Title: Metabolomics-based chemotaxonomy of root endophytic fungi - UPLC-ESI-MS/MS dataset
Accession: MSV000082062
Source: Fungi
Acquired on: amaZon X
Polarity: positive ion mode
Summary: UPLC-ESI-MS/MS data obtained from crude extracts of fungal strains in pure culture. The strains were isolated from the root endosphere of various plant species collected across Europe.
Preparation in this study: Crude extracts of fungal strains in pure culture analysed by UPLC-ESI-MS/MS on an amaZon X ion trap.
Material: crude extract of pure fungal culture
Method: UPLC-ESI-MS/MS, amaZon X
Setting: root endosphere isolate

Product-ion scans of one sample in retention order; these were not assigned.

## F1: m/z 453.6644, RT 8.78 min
large, 20-100%: 187.1742	188.1474	212.1270	355.2344. small, 0-20%: 175.0861	189.0859	197.1007	199.1123	201.0654	213.1485	214.0995	225.1360	226.1254	227.1417	239.1297	240.1504	241.2235	269.1734	283.1422	296.1488	297.2165	343.2417	356.1831	357.2071	382.1520	434.2543	435.3695	437.2052.

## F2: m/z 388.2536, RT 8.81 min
large, 20-100%: 188.0025	189.1368	219.1756	264.1073	324.2992	342.2043	352.1028	358.1662	360.1949	369.2384	370.1784. small, 0-20%: 140.0359	170.0564	177.1197	200.0505	201.1207	245.0687	292.2272	318.1318	325.3671	328.1748	330.2049	332.0769	340.1544	343.2675	344.1613	368.1852	371.1463.

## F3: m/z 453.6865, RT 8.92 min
large, 20-100%: 175.1306	355.1942. small, 0-20%: 176.1455	187.0962	188.0884	190.0581	201.0717	212.0670	213.1287	225.1103	227.1232	269.2176	271.1542	279.1780	287.1282	296.2975	327.1527	337.2006	356.1719	357.1896	417.1661	418.1195	419.2549	434.1815	435.3167	436.2905	437.2045	439.8800.

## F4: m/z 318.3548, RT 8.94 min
large, 20-100%: 274.0809	282.3058	300.2774. small, 0-20%: 117.1154	153.1154	215.0219	217.8868	219.1178	253.1783	257.2407	260.1467	265.2653	270.2521	272.3342	272.6962	273.0914	275.0072	277.1775	283.1894	289.8007	294.9155	299.1310	301.2581	302.0216.

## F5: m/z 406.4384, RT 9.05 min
large, 20-100%: 354.1606	372.1933	373.1815. small, 0-20%: 140.0141	144.0845	145.1220	170.0953	173.1608	182.0488	184.1256	186.0509	188.0633	189.0420	198.0580	199.1269	200.0533	203.1807	229.1322	286.0828	338.0817	342.1950	344.1909	345.1957	355.1654	370.1710	374.1458	388.1618	389.1608.

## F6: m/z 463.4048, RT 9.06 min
large, 20-100%: 297.0351	409.3001	427.2589	445.2736	446.2466. small, 0-20%: 249.2272	277.2684	283.1523	301.1306	317.2227	319.1516	326.0941	343.1867	346.0538	349.1658	354.0721	358.1164	391.2894	399.1861	400.3955	410.2582	414.0521	428.2892	432.1390	434.1304	434.9417	445.9872	447.2779.

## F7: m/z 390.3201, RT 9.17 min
large, 20-100%: 142.0372	160.0353	203.1472	231.1447. small, 0-20%: 114.0680	119.0644	124.1042	133.1371	143.0446	147.1335	161.1573	175.1269	176.1297	204.1421	232.1044	249.1426	303.1593	344.1448	346.1964	348.1873	362.1469	372.1444.

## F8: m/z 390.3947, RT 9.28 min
large, 20-100%: 142.0779	160.0691	203.1793. small, 0-20%: 114.0604	133.1317	147.1577	161.1183	175.1188	204.1944	231.1543	232.1228	249.1913	267.1376	275.1552	279.1679	303.1020	315.1318	340.2957	346.1652	347.2315	348.0591	354.0552	358.1423	359.1797	362.3462	371.2627	372.1505	373.1938.

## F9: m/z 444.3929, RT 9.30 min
large, 20-100%: 407.2757	412.1449	413.1750	425.2353	426.2488	427.2102. small, 0-20%: 156.0380	182.0625	283.1777	301.1481	303.0510	319.2480	359.1949	379.2129	385.0842	386.0880	389.2442	396.1984	397.0662	398.1460	399.1674	406.9870	408.2537	409.2615	411.2259	414.1416	424.2110	428.2264.

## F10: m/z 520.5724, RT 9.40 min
large, 20-100%: 184.0764	502.3164	503.2525. small, 0-20%: 185.0801	504.2891.

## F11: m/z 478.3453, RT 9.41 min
large, 20-100%: 337.2660	338.2617. small, 0-20%: 339.2015	459.3184	460.2109	461.2063.

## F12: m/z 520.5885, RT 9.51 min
large, 20-100%: 184.0755	502.2860	503.3100. small, 0-20%: 185.0839	315.0747	403.3030	411.3347	443.7719	445.0764	476.1458	497.1470	497.6866	499.7126	504.3800.
